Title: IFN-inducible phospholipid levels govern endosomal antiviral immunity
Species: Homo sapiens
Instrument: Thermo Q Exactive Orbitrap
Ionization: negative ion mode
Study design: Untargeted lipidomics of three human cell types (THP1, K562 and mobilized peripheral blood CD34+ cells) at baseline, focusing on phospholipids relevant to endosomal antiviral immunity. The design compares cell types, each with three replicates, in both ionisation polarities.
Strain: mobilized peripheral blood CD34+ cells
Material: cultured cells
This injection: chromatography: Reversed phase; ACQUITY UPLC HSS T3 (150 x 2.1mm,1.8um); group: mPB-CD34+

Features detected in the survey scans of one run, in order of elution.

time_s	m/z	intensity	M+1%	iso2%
430	349.125	4.9e3	-	-
430	204.115	4.5e3	-	-
430	211.930	4.0e3	-	-
430	352.980	3.9e3	-	-
430	196.025	4.6e3	-	-
431	1379.996	1.3e4	-	-
431	236.097	3.9e3	-	-
432	265.218	4.3e3	-	-
432	309.281	4.3e3	-	-
432	182.950	6.1e3	-	-
432	201.859	3.9e3	-	-
432	325.175	3.8e3	-	-
433	192.856	4.0e3	-	-
433	212.104	3.8e3	-	-
434	297.145	3.9e3	-	-
434	202.099	3.8e3	-	-
434	327.255	9.9e3	-	-
434	500.236	7.3e3	-	-
434	433.336	4.7e3	-	-
434	157.872	4.1e3	-	-
434	311.189	4.0e3	-	-
435	150.067	1.3e4	-	-
435	526.296	1.1e4	-	-
435	200.137	4.7e3	-	-
435	279.165	4.6e3	-	-
435	227.196	3.9e3	-	-
435	381.248	5.5e3	-	-
435	325.276	3.9e3	-	-
436	685.190	1.1e4	-	-
436	748.185	4.8e3	-	-
436	256.201	4.4e3	-	-
436	397.150	3.9e3	-	-
436	197.082	3.8e3	-	-
436	585.367	1.5e4	45	-
436	1281.001	4.1e3	-	-
437	571.352	1.2e4	42	-
437	194.082	4.4e3	-	-
438	763.488	4.4e3	-	-
438	153.092	4.3e3	-	-
438	255.089	6.2e3	-	-
439	301.219	1.6e4	-	-
440	150.067	1.8e4	-	-
440	192.114	4.0e3	-	-
440	599.383	7.0e3	-	-
440	331.001	3.8e3	-	-
441	187.098	2.3e4	-	-
441	311.203	9.0e3	-	-
441	245.896	3.9e3	-	-
441	395.249	3.5e4	27	-
441	443.303	1.3e4	24	-
441	416.024	4.5e3	-	-
441	370.952	4.4e3	-	-
442	540.333	1.3e4	45	-
442	554.349	1.3e4	-	-
442	283.172	6.7e3	-	-
442	311.136	4.2e3	-	-
442	352.979	4.1e3	-	-
442	373.012	4.9e3	-	-
442	182.989	4.0e3	-	-
443	593.163	4.9e3	-	-
443	387.028	4.6e3	-	-
444	311.151	6.0e3	-	-
444	452.956	4.2e3	-	-
444	297.208	4.2e3	-	-
444	664.423	3.6e4	39	-
444	421.300	4.8e3	-	-
445	425.183	4.3e3	-	-
445	160.978	4.0e3	-	-
446	173.082	1.9e4	-	-
446	200.137	5.0e3	-	-
446	311.261	5.0e3	-	-
446	310.240	5.0e3	-	-
446	586.330	4.4e3	-	-
446	339.292	3.9e3	-	-
446	579.216	3.9e3	-	-
446	300.264	5.4e3	-	-
447	180.923	5.4e3	-	-
447	371.157	4.8e3	-	-
447	205.110	4.3e3	-	-
447	216.125	4.4e3	-	-
447	283.249	4.2e3	-	-
448	255.136	4.3e3	-	-
449	172.830	5.1e3	-	-
449	381.233	4.0e3	-	-
449	439.275	3.0e4	26	-
449	299.160	4.1e3	-	-
449	241.120	3.8e3	-	-
450	150.067	1.8e4	-	-
450	443.351	1.5e4	30	-
450	162.067	4.2e3	-	-
450	209.130	4.2e3	-	-
450	1165.992	3.9e3	-	-
451	299.260	2.8e4	-	-
451	457.367	1.7e4	31	-
451	158.082	5.1e3	-	-
451	205.928	4.9e3	-	-
451	296.261	4.3e3	-	-
451	277.218	3.2e4	-	-
451	403.197	4.9e3	-	-
451	311.224	4.1e3	-	-
451	217.076	4.1e3	-	-
452	599.323	2.1e4	35	-
452	158.979	4.1e3	-	-
452	191.057	3.8e3	-	-
453	435.298	3.2e4	29	-
453	421.283	2.2e4	33	-
453	483.302	1.7e4	27	-
453	443.303	2.0e4	25	-
453	502.296	7.3e3	-	-
453	204.114	4.9e3	-	-
454	585.367	3.4e4	32	-
454	264.162	6.7e3	-	-
454	595.159	5.3e3	-	-
454	160.072	5.2e3	-	-
455	524.302	2.5e4	-	-
455	150.067	1.8e4	-	-
455	155.082	4.6e3	-	-
455	182.921	3.9e3	-	-
455	527.328	1.4e4	-	-
455	613.398	5.4e3	-	-
455	204.941	4.0e3	-	-
456	526.296	6.4e3	-	-
456	637.326	5.5e3	-	-
456	157.051	4.0e3	-	-
456	192.114	3.9e3	-	-
456	172.106	9.2e3	-	-
456	571.354	8.7e3	-	-
456	599.383	8.5e3	-	-
456	525.305	7.1e3	-	-
456	608.323	5.0e3	-	-
456	229.110	4.1e3	-	-
456	168.066	4.1e3	-	-
456	172.098	4.1e3	-	-
456	228.169	3.8e3	-	-
457	369.303	1.2e4	31	-
457	622.339	7.3e3	-	-
457	318.160	6.1e3	-	-
457	315.895	4.4e3	-	-
458	480.312	7.0e3	-	-
458	370.952	3.9e3	-	-
458	241.575	3.8e3	-	-
458	566.349	1.5e4	-	-
458	457.319	1.4e4	-	-
458	580.365	1.2e4	33	-
458	255.247	6.1e3	-	-
458	697.360	5.5e3	-	-
458	242.874	4.5e3	-	-
458	615.381	4.3e3	-	-
459	365.238	2.4e4	-	-
459	192.103	4.9e3	-	-
459	195.139	4.4e3	-	-
460	327.128	1.2e4	-	-
460	295.191	6.8e3	-	-
460	166.993	3.9e3	-	-
460	1465.971	5.4e3	-	-
460	494.121	4.2e3	-	-
461	451.364	7.6e3	-	-
461	309.206	6.3e3	-	-
461	593.162	5.1e3	-	-
461	1380.995	4.7e3	-	-
461	652.386	4.4e3	-	-
461	569.339	4.7e3	-	-
461	340.287	4.4e3	-	-
461	183.077	4.2e3	-	-
461	431.228	4.1e3	-	-
462	150.067	1.5e4	-	-
462	789.217	9.8e3	-	-
462	265.218	6.5e3	-	-
462	431.318	5.6e3	-	-
462	204.114	5.2e3	-	-
462	636.391	4.6e3	-	-
462	159.066	4.6e3	-	-
462	285.208	4.3e3	-	-
462	204.941	4.0e3	-	-
462	182.989	4.0e3	-	-
462	436.345	2.4e4	36	-
462	394.104	6.4e3	-	-
462	301.167	6.4e3	-	-
462	333.258	4.6e3	-	-
462	369.243	4.2e3	-	-
462	167.107	4.2e3	-	-
463	450.361	1.9e4	-	-
463	422.329	1.4e4	-	-
463	475.343	9.6e3	-	-
463	439.938	5.2e3	-	-
463	238.949	4.0e3	-	-
463	577.168	6.4e3	-	-
463	228.169	4.4e3	-	-
463	307.079	4.3e3	-	-
463	317.891	3.9e3	-	-
464	155.082	4.4e3	-	-
464	206.007	4.3e3	-	-
464	303.962	4.0e3	-	-
465	474.340	2.2e4	-	-
465	222.952	3.8e3	-	-
465	327.234	2.9e4	26	-
465	423.333	4.6e3	-	-
465	425.183	4.5e3	-	-
465	255.089	3.9e3	-	-
465	403.130	3.8e3	-	-
